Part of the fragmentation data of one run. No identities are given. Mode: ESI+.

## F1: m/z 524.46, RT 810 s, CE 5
```
'80.77' '200'
'82.25' '227'
'228.20' '413'
'291.96' '427'
'427.97' '227'
'449.80' '307'
'494.04' '653'
'497.01' '213'
'507.42' '413'
'507.44' '480'
'509.36' '213'
'524.46' '1000'
'524.47' '603'
'524.49' '240'
```

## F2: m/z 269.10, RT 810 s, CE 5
```
'50.19' '30'
'69.02' '19'
'131.29' '21'
'184.41' '37'
'202.07' '14'
'213.03' '168'
'215.51' '17'
'225.03' '17'
'227.10' '27'
'229.25' '17'
'230.08' '22'
'233.86' '20'
'239.05' '61'
'240.06' '50'
'241.06' '168'
'241.07' '36'
'243.06' '29'
'243.10' '16'
'244.04' '25'
'254.07' '22'
'268.94' '13'
'269.10' '1000'
```

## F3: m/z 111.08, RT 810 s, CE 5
```
'70.06' '479'
'79.82' '354'
'81.04' '146'
'111.04' '281'
'111.08' '1000'
```

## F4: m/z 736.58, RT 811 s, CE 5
```
'62.43' '361'
'235.06' '386'
'251.25' '263'
'283.10' '807'
'305.14' '754'
'479.00' '404'
'480.47' '719'
'486.62' '562'
'494.43' '368'
'586.32' '719'
'635.02' '544'
'667.89' '1000'
'736.37' '526'
'736.55' '281'
'736.57' '579'
'736.59' '877'
'736.64' '281'
```

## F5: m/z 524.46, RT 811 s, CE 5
```
'63.77' '250'
'227.19' '174'
'239.80' '250'
'242.09' '151'
'265.16' '163'
'284.23' '151'
'328.73' '87'
'336.83' '157'
'417.52' '87'
'429.82' '110'
'446.46' '122'
'480.00' '140'
'507.44' '110'
'508.44' '87'
'510.37' '87'
'524.46' '1000'
```

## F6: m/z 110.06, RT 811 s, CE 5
```
'53.37' '533'
'53.76' '635'
'54.42' '308'
'60.35' '789'
'65.58' '385'
'66.29' '462'
'66.87' '480'
'67.92' '289'
'73.98' '635'
'74.66' '443'
'80.02' '1000'
'87.05' '308'
'94.96' '500'
'96.48' '337'
'97.00' '827'
'98.83' '365'
'98.95' '673'
'99.71' '346'
'101.65' '404'
'103.03' '827'
'103.43' '423'
'110.06' '693'
```

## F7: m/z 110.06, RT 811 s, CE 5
```
'69.04' '219'
'70.06' '117'
'110.06' '1000'
```

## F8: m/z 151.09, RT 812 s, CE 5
```
'85.35' '244'
'102.55' '372'
'109.07' '180'
'110.06' '437'
'111.07' '639'
'125.10' '244'
'125.30' '308'
'126.10' '449'
'131.81' '180'
'146.95' '411'
'151.09' '1000'
```

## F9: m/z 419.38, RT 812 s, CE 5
```
'59.38' '268'
'109.42' '286'
'119.05' '625'
'213.11' '500'
'256.97' '500'
'270.13' '1000'
'270.25' '322'
'279.27' '428'
'287.81' '268'
'296.05' '732'
'341.20' '268'
'350.03' '268'
'387.25' '268'
'401.33' '268'
'401.53' '589'
'402.93' '393'
'419.35' '821'
'419.38' '268'
```

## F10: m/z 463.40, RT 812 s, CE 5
```
'105.96' '794'
'135.49' '559'
'171.13' '912'
'171.42' '500'
'181.94' '618'
'191.08' '559'
'218.83' '1000'
'321.22' '765'
'324.90' '441'
'336.53' '471'
'367.39' '471'
'383.35' '824'
'395.21' '441'
'412.79' '529'
'419.32' '529'
'453.82' '941'
'463.40' '498'
'463.41' '523'
```

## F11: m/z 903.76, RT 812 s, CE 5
```
'151.09' '667'
'159.09' '183'
'159.27' '226'
'160.05' '258'
'284.26' '290'
'325.16' '226'
'378.38' '323'
'703.50' '280'
'713.10' '247'
'714.07' '258'
'718.56' '237'
'789.94' '312'
'803.97' '237'
'810.26' '505'
'815.82' '161'
'824.84' '290'
'833.71' '624'
'853.95' '247'
'872.66' '301'
'879.06' '333'
'897.92' '161'
'903.76' '1000'
```

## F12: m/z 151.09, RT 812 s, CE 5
```
'70.06' '540'
'99.07' '355'
'110.06' '682'
'111.07' '250'
'112.08' '1000'
'118.99' '263'
'122.06' '316'
'133.07' '434'
'151.02' '250'
'151.05' '263'
'151.08' '434'
'151.12' '408'
```

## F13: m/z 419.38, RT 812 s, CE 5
```
'113.91' '1000'
'117.06' '583'
'143.09' '944'
'151.14' '639'
'177.11' '611'
'195.19' '778'
'290.17' '583'
'320.24' '389'
'324.32' '611'
'379.02' '444'
'405.20' '444'
'419.27' '611'
'419.36' '667'
'419.38' '417'
```

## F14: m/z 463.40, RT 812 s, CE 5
```
'89.05' '514'
'365.28' '1000'
'463.41' '657'
'463.76' '514'
```

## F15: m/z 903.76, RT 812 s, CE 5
```
'90.14' '276'
'129.02' '253'
'247.26' '200'
'456.64' '293'
'478.40' '626'
'499.27' '213'
'635.46' '453'
'726.55' '200'
'727.70' '213'
'879.96' '1000'
'901.44' '333'
'903.48' '213'
'903.75' '480'
```

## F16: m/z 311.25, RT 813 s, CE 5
```
'50.24' '696'
'54.87' '461'
'55.12' '314'
'63.09' '294'
'79.28' '304'
'111.41' '343'
'111.85' '471'
'116.10' '304'
'129.26' '323'
'132.36' '382'
'174.62' '314'
'203.56' '304'
'206.55' '304'
'221.10' '412'
'228.88' '314'
'246.65' '500'
'249.83' '431'
'251.93' '431'
'260.68' '294'
'297.10' '510'
'311.11' '333'
'311.25' '1000'
```

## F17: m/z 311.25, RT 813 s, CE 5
```
'68.04' '45'
'74.00' '45'
'84.75' '94'
'95.08' '45'
'96.19' '1000'
'100.21' '94'
'102.63' '63'
'103.02' '54'
'137.07' '133'
'152.43' '66'
'177.48' '42'
'241.18' '51'
'253.12' '157'
'257.62' '72'
'265.93' '97'
'281.05' '57'
'284.66' '45'
'311.25' '477'
```

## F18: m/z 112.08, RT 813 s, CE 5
```
'57.10' '473'
'58.12' '383'
'64.35' '372'
'67.35' '507'
'67.86' '643'
'70.38' '237'
'70.49' '381'
'72.37' '225'
'74.35' '237'
'82.04' '304'
'83.08' '192'
'84.37' '327'
'86.03' '348'
'87.64' '248'
'97.89' '225'
'100.77' '304'
'102.61' '271'
'108.42' '248'
'112.08' '1000'
'112.09' '235'
'112.25' '575'
'112.26' '271'
```

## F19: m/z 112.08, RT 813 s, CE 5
```
'59.31' '746'
'81.04' '1000'
'94.16' '492'
'110.06' '567'
'112.08' '269'
'112.09' '896'
```

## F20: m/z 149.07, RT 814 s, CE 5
```
'53.50' '485'
'54.37' '298'
'58.50' '1000'
'61.29' '439'
'64.76' '622'
'71.11' '439'
'77.25' '349'
'78.55' '318'
'80.01' '303'
'96.55' '318'
'99.31' '637'
'100.37' '364'
'109.05' '425'
'109.13' '682'
'110.78' '303'
'113.80' '303'
'118.09' '394'
'121.02' '895'
'121.48' '364'
'128.82' '421'
'137.31' '697'
'149.10' '409'
```

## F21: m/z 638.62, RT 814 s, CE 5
```
'103.10' '192'
'230.90' '136'
'238.85' '70'
'265.16' '80'
'283.26' '247'
'305.95' '94'
'325.97' '70'
'378.81' '63'
'393.30' '63'
'413.33' '77'
'423.75' '108'
'484.24' '70'
'518.73' '77'
'544.62' '77'
'549.62' '63'
'575.24' '206'
'584.94' '94'
'620.19' '136'
'638.41' '77'
'638.43' '211'
'638.53' '178'
'638.62' '1000'
```

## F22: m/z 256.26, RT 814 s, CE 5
```
'122.06' '138'
'138.96' '203'
'139.78' '284'
'164.09' '138'
'170.57' '270'
'174.08' '117'
'196.02' '138'
'219.98' '102'
'244.76' '109'
'256.17' '117'
'256.24' '146'
'256.26' '1000'
'256.26' '515'
```

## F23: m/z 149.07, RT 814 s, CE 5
```
'70.06' '276'
'71.97' '97'
'109.07' '179'
'110.07' '200'
'111.07' '172'
'111.09' '131'
'111.48' '234'
'122.06' '103'
'136.05' '137'
'149.06' '379'
'149.08' '1000'
'149.09' '138'
```

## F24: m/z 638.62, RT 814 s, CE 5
```
'63.95' '141'
'80.57' '85'
'102.42' '80'
'102.90' '80'
'117.08' '202'
'183.41' '101'
'211.51' '925'
'216.83' '149'
'227.19' '335'
'251.27' '154'
'311.29' '96'
'327.20' '74'
'365.16' '207'
'394.84' '128'
'465.33' '74'
'480.89' '128'
'543.16' '122'
'582.26' '80'
'592.66' '80'
'622.51' '117'
'638.28' '101'
'638.62' '1000'
```

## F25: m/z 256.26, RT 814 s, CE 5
```
'60.35' '146'
'120.06' '222'
'149.99' '143'
'158.07' '373'
'169.91' '119'
'174.90' '206'
'217.11' '222'
'240.18' '119'
'254.44' '127'
'256.11' '405'
'256.13' '317'
'256.26' '1000'
```

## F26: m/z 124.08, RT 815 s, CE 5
```
'50.75' '231'
'50.93' '355'
'51.76' '444'
'52.68' '355'
'52.86' '256'
'53.95' '211'
'58.22' '411'
'59.55' '167'
'61.80' '256'
'64.90' '511'
'67.20' '411'
'68.04' '178'
'69.03' '308'
'73.97' '333'
'77.87' '178'
'81.11' '200'
'84.50' '222'
'97.81' '211'
'99.56' '211'
'99.81' '500'
'100.95' '389'
'124.08' '1000'
```

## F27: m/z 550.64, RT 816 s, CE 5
```
'276.80' '105'
'289.16' '75'
'305.14' '225'
'339.22' '70'
'405.28' '180'
'550.60' '195'
'550.62' '180'
'550.64' '1000'
```

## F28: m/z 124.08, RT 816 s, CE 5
```
'65.41' '726'
'83.05' '1000'
'98.07' '851'
'124.08' '650'
'124.30' '625'
```

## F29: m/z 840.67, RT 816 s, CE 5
```
'51.75' '360'
'121.36' '471'
'167.75' '553'
'193.09' '353'
'193.15' '525'
'220.44' '326'
'224.27' '371'
'227.19' '355'
'227.20' '881'
'227.50' '335'
'233.01' '471'
'284.48' '326'
'298.96' '471'
'398.84' '299'
'488.69' '380'
'498.95' '407'
'573.92' '489'
'744.04' '398'
'776.24' '317'
'796.74' '407'
'835.66' '634'
'840.67' '1000'
```

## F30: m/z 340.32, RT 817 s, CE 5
```
'68.07' '225'
'112.70' '170'
'122.25' '160'
'127.63' '236'
'139.03' '216'
'153.75' '226'
'191.09' '208'
'214.91' '1000'
'229.40' '330'
'239.63' '160'
'249.51' '160'
'252.09' '274'
'255.76' '189'
'295.08' '274'
'298.14' '255'
'299.00' '283'
'305.64' '245'
'322.31' '179'
'323.32' '208'
'324.22' '160'
'338.71' '255'
'340.32' '189'
```

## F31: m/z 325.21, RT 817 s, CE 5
```
'51.93' '296'
'56.37' '1000'
'87.23' '653'
'111.65' '326'
'112.99' '163'
'117.06' '316'
'141.55' '204'
'209.12' '296'
'223.13' '153'
'240.12' '194'
'250.31' '316'
'255.17' '479'
'284.08' '184'
'284.97' '306'
'287.77' '153'
'287.89' '337'
'295.20' '153'
'307.87' '204'
'325.21' '461'
'325.22' '215'
'325.25' '153'
```

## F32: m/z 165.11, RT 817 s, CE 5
```
'54.84' '269'
'95.16' '177'
'100.95' '177'
'111.07' '353'
'122.07' '271'
'124.05' '188'
'124.08' '424'
'125.06' '341'
'138.06' '188'
'138.36' '659'
'138.39' '247'
'165.11' '1000'
'165.25' '165'
```

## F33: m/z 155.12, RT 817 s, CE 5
```
'68.04' '423'
'141.09' '128'
'141.41' '107'
'155.12' '1000'
'155.14' '94'
```

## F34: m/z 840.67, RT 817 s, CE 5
```
'227.19' '273'
'491.37' '75'
'526.79' '33'
'584.59' '58'
'590.14' '49'
'599.08' '53'
'608.50' '44'
'676.58' '73'
'723.85' '33'
'744.82' '35'
'840.66' '1000'
'840.76' '38'
```

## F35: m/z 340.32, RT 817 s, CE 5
```
'155.10' '149'
'170.99' '109'
'217.99' '86'
'268.92' '149'
'280.79' '224'
'298.26' '190'
'323.33' '132'
'340.32' '1000'
'340.36' '201'
```

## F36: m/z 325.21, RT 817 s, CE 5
```
'178.90' '135'
'195.14' '135'
'225.99' '149'
'230.92' '182'
'255.17' '122'
'256.17' '277'
'271.63' '412'
'286.02' '122'
'286.21' '257'
'325.17' '101'
'325.21' '1000'
'325.22' '604'
```

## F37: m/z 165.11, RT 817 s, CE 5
```
'84.94' '207'
'86.93' '152'
'98.29' '326'
'98.97' '271'
'117.04' '478'
'126.96' '337'
'140.04' '163'
'148.08' '217'
'149.05' '163'
'165.09' '185'
'165.10' '1000'
'165.50' '163'
```

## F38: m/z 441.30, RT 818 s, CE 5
```
'52.59' '146'
'53.76' '180'
'78.72' '116'
'80.15' '197'
'96.86' '214'
'121.06' '177'
'121.98' '133'
'144.74' '112'
'193.89' '139'
'212.58' '126'
'228.44' '109'
'231.22' '143'
'266.39' '160'
'269.81' '160'
'304.39' '112'
'313.98' '112'
'376.61' '133'
'382.32' '122'
'421.22' '126'
'431.46' '163'
'441.30' '1000'
'441.36' '201'
```

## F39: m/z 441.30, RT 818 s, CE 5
```
'58.25' '95'
'111.11' '136'
'173.97' '75'
'190.24' '71'
'216.59' '82'
'218.41' '146'
'229.17' '102'
'230.24' '102'
'238.48' '146'
'251.24' '126'
'252.78' '112'
'311.14' '82'
'318.07' '78'
'322.65' '82'
'337.25' '116'
'340.59' '112'
'422.89' '102'
'427.30' '133'
'428.96' '143'
'441.15' '88'
'441.30' '1000'
'441.36' '577'
```

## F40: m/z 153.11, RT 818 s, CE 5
```
'64.32' '279'
'70.63' '261'
'79.30' '209'
'80.26' '199'
'80.41' '384'
'94.67' '270'
'98.06' '279'
'101.58' '207'
'103.82' '436'
'111.09' '209'
'114.12' '566'
'116.43' '261'
'117.75' '227'
'118.46' '349'
'135.06' '253'
'136.08' '323'
'136.90' '340'
'143.00' '200'
'144.72' '253'
'153.07' '227'
'153.10' '238'
'153.11' '1000'
```

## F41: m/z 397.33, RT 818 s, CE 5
```
'75.84' '539'
'81.06' '743'
'130.24' '949'
'142.47' '590'
'236.15' '564'
'255.91' '846'
'295.89' '564'
'330.46' '615'
'355.25' '436'
'360.64' '410'
'362.11' '1000'
'363.65' '949'
'365.38' '461'
'376.54' '1000'
'379.27' '590'
'392.85' '769'
'397.28' '615'
'397.32' '923'
'397.38' '923'
```

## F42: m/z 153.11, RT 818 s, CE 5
```
'69.00' '548'
'70.06' '251'
'97.07' '235'
'112.08' '329'
'112.95' '235'
'114.09' '298'
'137.10' '360'
'153.11' '1000'
'153.11' '316'
```

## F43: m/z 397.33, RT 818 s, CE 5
```
'51.86' '159'
'117.25' '130'
'166.15' '125'
'199.10' '106'
'201.20' '159'
'219.09' '173'
'226.11' '139'
'252.13' '115'
'260.68' '87'
'276.32' '91'
'283.26' '82'
'299.16' '178'
'314.82' '77'
'317.28' '87'
'345.24' '351'
'354.32' '106'
'369.00' '159'
'380.35' '72'
'397.00' '87'
'397.08' '308'
'397.31' '1000'
'397.33' '293'
```

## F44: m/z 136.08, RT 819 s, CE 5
```
'50.44' '409'
'50.79' '455'
'53.61' '348'
'56.98' '409'
'57.05' '636'
'59.66' '727'
'69.66' '394'
'69.85' '1000'
'74.51' '667'
'75.37' '500'
'80.04' '485'
'88.51' '424'
'88.98' '379'
'98.95' '575'
'104.63' '439'
'105.79' '409'
'120.10' '469'
'122.06' '379'
'127.87' '545'
'133.29' '379'
'136.04' '394'
'136.08' '854'
```

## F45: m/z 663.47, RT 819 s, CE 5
```
'176.09' '209'
'227.19' '227'
'310.80' '443'
'406.02' '160'
'428.39' '307'
'430.80' '166'
'443.26' '240'
'445.86' '191'
'466.01' '166'
'495.27' '221'
'505.49' '178'
'534.21' '221'
'551.35' '430'
'581.49' '221'
'585.12' '240'
'607.41' '172'
'646.62' '356'
'663.35' '381'
'663.48' '1000'
'663.50' '168'
'663.53' '393'
'663.59' '221'
```

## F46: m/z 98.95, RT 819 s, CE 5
```
'66.46' '1000'
'87.93' '463'
```

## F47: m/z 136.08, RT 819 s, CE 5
```
'69.04' '161'
'73.07' '365'
'88.55' '591'
'95.05' '538'
'98.95' '161'
'134.06' '215'
'136.01' '226'
'136.04' '194'
'136.08' '1000'
```

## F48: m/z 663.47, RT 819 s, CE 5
```
'72.32' '257'
'227.20' '1000'
'241.86' '176'
'275.85' '122'
'352.32' '216'
'355.65' '115'
'366.91' '128'
'410.35' '155'
'439.21' '162'
'495.28' '122'
'495.59' '176'
'498.78' '223'
'552.34' '149'
'591.60' '203'
'607.40' '162'
'607.42' '129'
'616.48' '162'
'656.51' '304'
'661.95' '311'
'663.45' '338'
'663.46' '577'
'663.50' '122'
```

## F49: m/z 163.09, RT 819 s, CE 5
```
'50.53' '617'
'50.95' '783'
'55.13' '567'
'55.21' '629'
'62.54' '550'
'69.91' '650'
'72.31' '583'
'78.95' '617'
'92.89' '450'
'93.04' '650'
'95.42' '700'
'97.40' '614'
'97.99' '617'
'98.95' '517'
'108.62' '383'
'118.61' '533'
'118.66' '567'
'119.37' '650'
'122.05' '1000'
'150.09' '450'
'163.09' '861'
'163.09' '522'
```

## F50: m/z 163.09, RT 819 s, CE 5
```
'53.47' '203'
'61.92' '243'
'81.06' '257'
'91.05' '392'
'97.08' '230'
'98.95' '216'
'122.09' '473'
'123.07' '216'
'124.05' '216'
'136.08' '338'
'147.05' '257'
'163.09' '1000'
```

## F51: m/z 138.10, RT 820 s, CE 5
```
'65.53' '272'
'65.67' '156'
'70.04' '247'
'74.06' '361'
'83.97' '152'
'89.71' '240'
'95.08' '411'
'98.95' '1000'
'99.05' '146'
'100.95' '209'
'109.96' '253'
'113.04' '184'
'114.54' '222'
'115.06' '170'
'116.00' '165'
'117.21' '177'
'121.77' '285'
'126.68' '221'
'130.48' '203'
'131.22' '190'
'135.91' '152'
'138.09' '684'
```

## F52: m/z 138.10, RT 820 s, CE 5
```
'68.59' '237'
'76.04' '288'
'83.23' '441'
'97.07' '407'
'98.95' '1000'
'99.06' '356'
'125.05' '458'
'125.49' '373'
'138.09' '712'
```

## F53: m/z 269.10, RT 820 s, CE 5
```
'52.82' '39'
'63.65' '38'
'64.83' '30'
'76.73' '56'
'89.73' '35'
'90.88' '36'
'109.09' '54'
'141.84' '32'
'157.43' '29'
'158.15' '47'
'188.52' '42'
'205.78' '66'
'213.03' '82'
'226.04' '33'
'230.63' '30'
'232.24' '49'
'240.43' '46'
'241.06' '259'
'242.42' '45'
'243.06' '62'
'253.06' '42'
'269.10' '1000'
```

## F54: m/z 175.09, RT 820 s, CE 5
```
'55.59' '333'
'61.10' '381'
'66.03' '381'
'97.08' '333'
'112.42' '405'
'121.07' '744'
'121.07' '341'
'134.05' '667'
'136.49' '1000'
'137.08' '810'
'137.09' '357'
'148.11' '429'
'166.03' '547'
'175.07' '762'
'175.07' '688'
'175.09' '870'
'175.09' '285'
'175.10' '524'
```

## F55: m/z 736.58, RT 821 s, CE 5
```
'62.00' '217'
'242.10' '422'
'315.63' '354'
'319.24' '171'
'399.40' '320'
'437.64' '217'
'474.71' '228'
'497.50' '308'
'571.03' '205'
'663.93' '205'
'697.54' '491'
'736.48' '251'
'736.57' '746'
'736.58' '1000'
```

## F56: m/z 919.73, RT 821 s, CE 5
```
'250.37' '865'
'264.53' '731'
'298.63' '711'
'336.68' '365'
'483.55' '1000'
'565.84' '289'
'584.58' '711'
'593.26' '289'
'619.72' '289'
'648.34' '365'
'792.03' '365'
'822.53' '519'
'884.91' '461'
'919.51' '577'
'919.73' '846'
'919.77' '461'
```

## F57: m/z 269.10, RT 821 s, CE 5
```
'71.08' '29'
'85.86' '55'
'87.54' '78'
'107.05' '47'
'158.15' '79'
'162.09' '24'
'182.25' '39'
'184.03' '27'
'213.03' '47'
'213.15' '34'
'214.04' '61'
'215.04' '34'
'225.91' '70'
'226.04' '55'
'241.07' '223'
'241.15' '49'
'243.06' '26'
'244.12' '55'
'256.53' '52'
'269.10' '1000'
'269.14' '29'
'269.48' '32'
```

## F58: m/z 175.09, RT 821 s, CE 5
```
'82.06' '242'
'92.03' '193'
'96.95' '93'
'117.68' '130'
'125.20' '93'
'125.27' '93'
'133.05' '118'
'134.05' '224'
'134.06' '87'
'137.09' '93'
'138.29' '317'
'139.10' '93'
'150.06' '174'
'159.06' '111'
'164.03' '137'
'175.09' '1000'
```

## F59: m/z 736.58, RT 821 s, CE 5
```
'135.00' '151'
'439.34' '215'
'439.38' '151'
'456.34' '269'
'467.38' '215'
'470.93' '172'
'553.60' '161'
'612.40' '365'
'617.81' '183'
'659.22' '301'
'712.31' '237'
'736.43' '237'
'736.55' '215'
'736.58' '1000'
'736.60' '462'
```

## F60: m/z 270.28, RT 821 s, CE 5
```
'50.22' '23'
'50.46' '30'
'51.99' '38'
'54.22' '26'
'69.12' '25'
'76.88' '18'
'80.31' '18'
'83.97' '18'
'88.98' '24'
'128.46' '18'
'148.44' '30'
'158.14' '48'
'172.76' '22'
'176.90' '19'
'179.89' '22'
'180.22' '36'
'240.05' '21'
'241.07' '20'
'248.34' '17'
'255.92' '19'
'270.10' '139'
'270.28' '1000'
```

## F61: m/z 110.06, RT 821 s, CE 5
```
'61.11' '135'
'76.52' '93'
'76.91' '152'
'96.06' '79'
'110.06' '1000'
```

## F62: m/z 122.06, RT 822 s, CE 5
```
'57.09' '586'
'57.49' '655'
'81.04' '569'
'107.05' '328'
'122.06' '1000'
```

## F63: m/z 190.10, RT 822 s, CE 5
```
'98.06' '205'
'110.08' '301'
'111.07' '1000'
'128.96' '301'
'132.63' '243'
'148.08' '247'
'149.08' '329'
'160.41' '479'
'163.09' '548'
'175.97' '301'
'190.08' '219'
'190.10' '192'
'190.13' '313'
```

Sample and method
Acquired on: Waters SYNAPT G2-S
